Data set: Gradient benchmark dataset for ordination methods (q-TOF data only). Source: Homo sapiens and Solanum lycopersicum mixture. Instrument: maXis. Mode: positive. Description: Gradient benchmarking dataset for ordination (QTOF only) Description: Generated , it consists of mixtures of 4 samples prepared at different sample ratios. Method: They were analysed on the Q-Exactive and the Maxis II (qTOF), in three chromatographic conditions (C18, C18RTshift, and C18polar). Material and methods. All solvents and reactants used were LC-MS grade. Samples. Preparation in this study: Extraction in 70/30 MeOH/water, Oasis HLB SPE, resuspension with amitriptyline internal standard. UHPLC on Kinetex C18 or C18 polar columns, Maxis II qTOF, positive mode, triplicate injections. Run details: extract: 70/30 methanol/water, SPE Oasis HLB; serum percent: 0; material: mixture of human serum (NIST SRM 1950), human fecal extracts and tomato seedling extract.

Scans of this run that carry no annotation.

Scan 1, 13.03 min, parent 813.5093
{"peaks": {"813.5083": 100, "811.5306": 3, "810.5306": 3, "642.4113": 3, "536.2869": 6, "535.2900": 11, "522.2988": 5, "521.3130": 8, "520.2844": 6, "519.2947": 18, "469.3456": 3, "468.3534": 3, "423.2989": 3, "422.3209": 3, "404.1544": 3, "339.2876": 6, "280.2669": 2, "255.2191": 3, "221.1187": 3, "184.0728": 17, "180.1001": 4, "175.1240": 3}}

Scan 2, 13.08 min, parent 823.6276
{"peaks": {"424.3120": 25, "423.3073": 100, "398.3109": 6, "397.3112": 18, "173.1178": 5}}

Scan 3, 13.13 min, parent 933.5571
{"peaks": {"933.5531": 100, "771.5162": 2, "682.3466": 2, "681.3470": 5, "656.3334": 5, "655.3324": 9, "653.3124": 2, "637.5325": 1, "629.2784": 3, "607.2913": 2, "591.4848": 1, "590.4801": 4, "589.4803": 6, "351.2553": 2, "338.2584": 1, "313.2745": 6, "310.2454": 2, "278.2171": 2, "277.2185": 7, "180.1483": 1, "179.1423": 2, "175.1348": 1}}

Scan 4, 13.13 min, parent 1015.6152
{"peaks": {"806.4262": 4, "729.2581": 4, "631.2633": 7, "630.2784": 47, "629.2778": 100, "629.1367": 4, "615.4679": 6, "608.2996": 12, "608.2153": 4, "607.2942": 26, "305.9783": 5, "160.0729": 5}}

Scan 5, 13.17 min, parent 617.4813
{"peaks": {"617.4781": 85, "615.4611": 48, "558.0184": 62, "540.0070": 100, "477.9901": 45, "476.0004": 26, "457.9827": 15, "455.9854": 21, "415.9799": 28, "413.9621": 13, "393.9722": 31, "337.2377": 31, "336.2261": 16, "335.2205": 34, "331.9501": 29, "289.9383": 11, "269.9369": 14, "269.2269": 12, "199.0210": 22, "195.1255": 11, "147.1255": 14, "117.0698": 16}}

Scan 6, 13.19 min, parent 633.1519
{"peaks": {"633.1489": 100, "520.4084": 4, "519.3985": 8, "518.3871": 5, "358.0826": 4, "357.0679": 11, "356.0715": 12, "355.0696": 4, "303.0561": 4, "301.0593": 7, "300.0613": 4, "299.0609": 8, "288.0101": 5, "287.0029": 6, "286.0053": 6, "285.0083": 10, "268.9891": 4, "227.0384": 7, "224.0673": 4, "223.0629": 4, "207.1334": 4, "119.0877": 5}}

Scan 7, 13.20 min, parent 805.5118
{"peaks": {"805.5112": 100, "803.6158": 4, "758.4288": 5, "746.5005": 4, "663.9943": 4, "637.3020": 5, "606.2682": 4, "550.2703": 5, "549.2690": 22, "497.3064": 14, "473.2289": 4, "335.2557": 6, "331.1955": 4, "313.2666": 5, "299.0573": 4, "277.2132": 4, "265.1925": 6, "259.2134": 5, "217.1169": 9, "204.9786": 4, "187.1388": 5, "184.0747": 34}}

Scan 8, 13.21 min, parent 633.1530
{"peaks": {"633.1498": 100, "373.0962": 2, "362.0229": 2, "361.0259": 2, "360.0354": 2, "359.0666": 2, "359.0280": 2, "358.0675": 4, "357.0687": 9, "356.0703": 5, "355.0725": 4, "301.0610": 6, "300.0639": 3, "299.0647": 4, "287.0089": 5, "286.0114": 2, "285.0098": 4, "227.0408": 3, "226.0557": 2, "225.0473": 4, "224.0652": 3, "223.0647": 6}}

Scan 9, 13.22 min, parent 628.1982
{"peaks": {"429.0891": 6, "373.0853": 7, "371.1017": 15, "360.0306": 9, "359.0298": 33, "357.0694": 16, "356.0715": 34, "355.0699": 100, "341.0203": 7, "301.0598": 8, "300.0647": 16, "299.0624": 57, "297.0818": 6, "287.0078": 6, "286.0121": 11, "285.0100": 51, "281.0519": 10, "266.9993": 10, "225.0439": 36, "224.0641": 11, "223.0637": 56, "167.0569": 10}}

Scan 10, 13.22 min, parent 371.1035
{"peaks": {"355.0711": 4, "303.0212": 11, "301.0569": 7, "300.0636": 10, "299.0617": 42, "287.0068": 12, "286.0106": 21, "285.0100": 100, "283.0318": 24, "281.0531": 12, "270.9794": 6, "269.9792": 8, "268.9790": 38, "266.9986": 35, "225.0443": 11, "169.0330": 8, "167.0560": 10, "149.0421": 4}}

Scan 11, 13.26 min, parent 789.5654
{"peaks": {"789.5625": 100, "787.5214": 1, "612.4712": 1, "611.4668": 3, "417.2824": 1, "416.2871": 1, "415.2790": 7, "398.2793": 2, "397.2726": 6, "359.2841": 2, "358.2823": 2, "357.2823": 2, "349.2374": 1, "337.2731": 5, "277.2209": 1, "275.2033": 4, "247.1662": 1, "229.1539": 1, "219.1727": 5, "189.1621": 1, "184.0741": 7, "147.1116": 1}}

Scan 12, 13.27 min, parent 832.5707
{"peaks": {"673.4922": 12, "672.4930": 31, "672.4142": 5, "654.4836": 8, "521.3140": 5, "440.3346": 4, "434.2661": 13, "423.3293": 12, "422.3291": 26, "404.3139": 8, "361.2373": 6, "360.2307": 25, "314.2783": 20, "313.2739": 100, "281.2673": 4, "280.2638": 22, "262.2534": 23}}

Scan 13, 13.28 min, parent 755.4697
{"peaks": {"755.4734": 100, "752.4966": 3, "630.4647": 3, "629.4320": 4, "611.4303": 3, "506.2869": 5, "505.2751": 16, "492.2686": 8, "491.2614": 19, "477.2589": 6, "471.2843": 4, "429.2539": 3, "383.2181": 3, "371.2745": 3, "342.2726": 4, "321.2350": 3, "314.2757": 5, "308.2316": 3, "306.2836": 3, "184.0730": 70, "163.1112": 3, "148.9996": 3}}

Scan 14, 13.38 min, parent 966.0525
{"peaks": {"963.5767": 18, "962.5732": 54, "961.5661": 9, "834.4524": 13, "833.4471": 18, "832.4621": 12, "831.4465": 27, "659.3707": 21, "595.4742": 12, "572.2384": 9, "571.2443": 16, "497.3119": 27, "479.1907": 9, "381.0323": 13, "337.1458": 15, "336.1557": 16, "335.2598": 100, "335.1489": 24, "332.1537": 20, "261.2188": 24, "227.0571": 9, "127.0402": 14}}

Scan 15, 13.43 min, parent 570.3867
{"peaks": {"570.3846": 27, "568.5663": 5, "515.3148": 11, "514.3276": 23, "503.3208": 10, "502.3257": 25, "312.2983": 5, "311.2919": 10, "290.2462": 4, "284.2951": 13, "284.2660": 7, "251.1150": 5, "250.1127": 46, "250.0579": 5, "197.0732": 5, "197.0538": 5, "196.0633": 34, "194.0501": 33, "183.0513": 11, "182.0491": 100, "165.0860": 5, "145.1015": 6}}

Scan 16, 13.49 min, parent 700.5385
{"peaks": {"505.4583": 4, "503.4643": 5, "502.4655": 10, "280.2648": 6, "272.2569": 5, "266.2493": 11, "263.2555": 6, "262.2521": 38, "258.2462": 5, "250.2564": 9, "249.2374": 21, "248.2372": 100, "236.2392": 8, "184.0738": 41, "95.0853": 4}}

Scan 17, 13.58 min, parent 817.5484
{"peaks": {"817.5432": 100, "815.4998": 7, "814.5909": 5, "814.5190": 9, "649.4999": 5, "538.3052": 9, "537.3035": 16, "537.2595": 7, "521.3057": 10, "401.1714": 5, "364.3117": 5, "346.2482": 5, "335.2569": 5, "283.0228": 8, "280.2571": 6, "277.2166": 5, "189.1597": 6, "189.0855": 4, "184.0726": 12, "177.0931": 5, "149.9798": 5, "95.0090": 5}}

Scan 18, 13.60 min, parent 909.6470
{"peaks": {"909.6506": 100, "767.5796": 3, "743.4753": 4, "435.2701": 4, "308.8687": 3, "305.9846": 5, "199.0517": 3, "123.0503": 3, "90.0492": 4}}

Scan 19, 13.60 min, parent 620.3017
{"peaks": {"620.3002": 4, "594.2811": 6, "593.2772": 14, "589.2788": 4, "563.2938": 5, "562.2889": 36, "561.2855": 100, "558.0164": 19, "541.0088": 4, "540.0060": 51, "533.2552": 7, "477.9901": 20, "475.9925": 13, "461.2320": 9, "460.2243": 7, "459.2193": 5, "455.9877": 11, "415.9723": 7, "413.9762": 7, "393.9705": 11, "331.9556": 6}}

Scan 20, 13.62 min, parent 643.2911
{"peaks": {"643.2878": 100, "540.2318": 2, "539.2438": 2, "527.2086": 2, "518.3376": 2, "517.3547": 2, "469.1965": 2, "311.2798": 2, "257.2358": 2, "209.1100": 2, "208.1524": 2, "185.1378": 2, "164.0104": 2, "147.0852": 2, "121.0984": 2, "100.0733": 2, "91.0555": 2}}

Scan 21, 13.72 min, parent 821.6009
{"peaks": {"821.5953": 100, "818.5439": 2, "622.4679": 2, "612.1775": 2, "487.3683": 2, "459.2401": 2, "423.2291": 2, "403.0251": 2, "367.2803": 2, "356.0745": 2, "355.0634": 3, "334.2692": 3, "239.0942": 3, "207.1407": 2, "205.1614": 2, "197.0302": 2, "193.1156": 2, "173.1326": 2, "167.0524": 2, "136.0914": 2}}

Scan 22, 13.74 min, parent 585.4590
{"peaks": {"567.4360": 86, "558.0186": 99, "493.4044": 61, "335.2578": 88, "307.2266": 95, "261.2256": 94, "259.2051": 69, "215.1803": 92, "201.1644": 59, "187.1470": 68, "175.1507": 68, "173.1318": 100, "171.1167": 52, "161.1291": 50, "149.1323": 74, "147.1203": 52, "145.1026": 52, "133.1003": 89, "121.1013": 51, "109.1030": 51, "107.0868": 83, "95.0851": 63}}

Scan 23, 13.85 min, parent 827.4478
{"peaks": {"825.5555": 7, "771.4945": 11, "770.4932": 49, "769.4805": 100, "769.3936": 8, "646.5120": 6, "567.2736": 6, "541.4116": 7, "519.2932": 15, "492.2672": 6, "491.2534": 20, "455.2251": 6, "451.2245": 6, "419.0638": 6, "377.1454": 6, "325.0263": 6, "307.2304": 18, "279.1957": 6, "261.2265": 6, "185.0777": 6, "143.0869": 6, "139.1023": 6}}

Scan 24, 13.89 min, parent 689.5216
{"peaks": {"689.5165": 100, "687.5676": 1, "681.4020": 1, "675.6213": 1, "671.5220": 1, "576.4996": 2, "575.5168": 3, "403.2507": 1, "377.2793": 1, "313.3004": 1, "306.1678": 1, "295.1215": 1, "291.1989": 1, "243.1830": 1, "237.2172": 1, "185.1139": 1, "175.1463": 1, "163.1498": 2, "161.1370": 1, "154.0809": 1, "131.0856": 1, "112.9906": 1}}

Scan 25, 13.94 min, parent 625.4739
{"peaks": {"623.0304": 46, "622.0283": 100, "558.0180": 5, "541.0084": 5, "540.0067": 17, "477.9902": 7}}

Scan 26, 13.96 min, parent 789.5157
{"peaks": {"789.5070": 100, "787.4918": 6, "787.4501": 5, "786.5950": 6, "754.6091": 4, "620.4983": 5, "617.4720": 6, "534.2768": 7, "533.2794": 15, "509.1403": 4, "497.3106": 13, "475.3264": 5, "473.3779": 5, "428.2525": 4, "316.2010": 4, "315.2859": 4, "315.1898": 5, "283.0757": 5, "261.2237": 5, "199.1512": 5, "184.0733": 39, "121.1020": 5}}

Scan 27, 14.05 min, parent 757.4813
{"peaks": {"757.4824": 11, "649.4523": 6, "646.4706": 6, "645.4667": 6, "614.4604": 8, "613.4417": 25, "531.4078": 8, "313.2760": 8, "311.1604": 6, "295.1834": 11, "278.1831": 10, "277.1789": 31, "250.1895": 9, "249.1858": 11, "231.1728": 6, "213.1601": 6, "203.1819": 8, "185.0788": 13, "184.0738": 100, "184.0418": 7, "137.0596": 15, "119.0840": 5}}

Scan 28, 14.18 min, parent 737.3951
{"peaks": {"707.3666": 11, "706.3653": 16, "705.3738": 31, "628.4655": 8, "627.4615": 29, "624.4241": 5, "623.4232": 5, "610.4523": 5, "482.3179": 8, "348.0793": 5, "346.0820": 10, "343.2838": 24, "342.2782": 100, "320.0511": 4, "319.0518": 5, "318.0572": 15, "304.2630": 9, "288.0224": 11, "287.0310": 5, "286.0297": 20, "233.1500": 5, "133.1017": 5}}

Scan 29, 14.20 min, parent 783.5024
{"peaks": {"783.4990": 79, "519.2959": 14, "507.2773": 4, "505.2758": 15, "185.0743": 8, "184.0737": 100, "127.0410": 4}}

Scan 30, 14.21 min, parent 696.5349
{"peaks": {"518.4938": 7, "516.4786": 6, "280.2637": 6, "263.2548": 16, "262.2540": 100, "250.2532": 10, "245.2270": 5}}
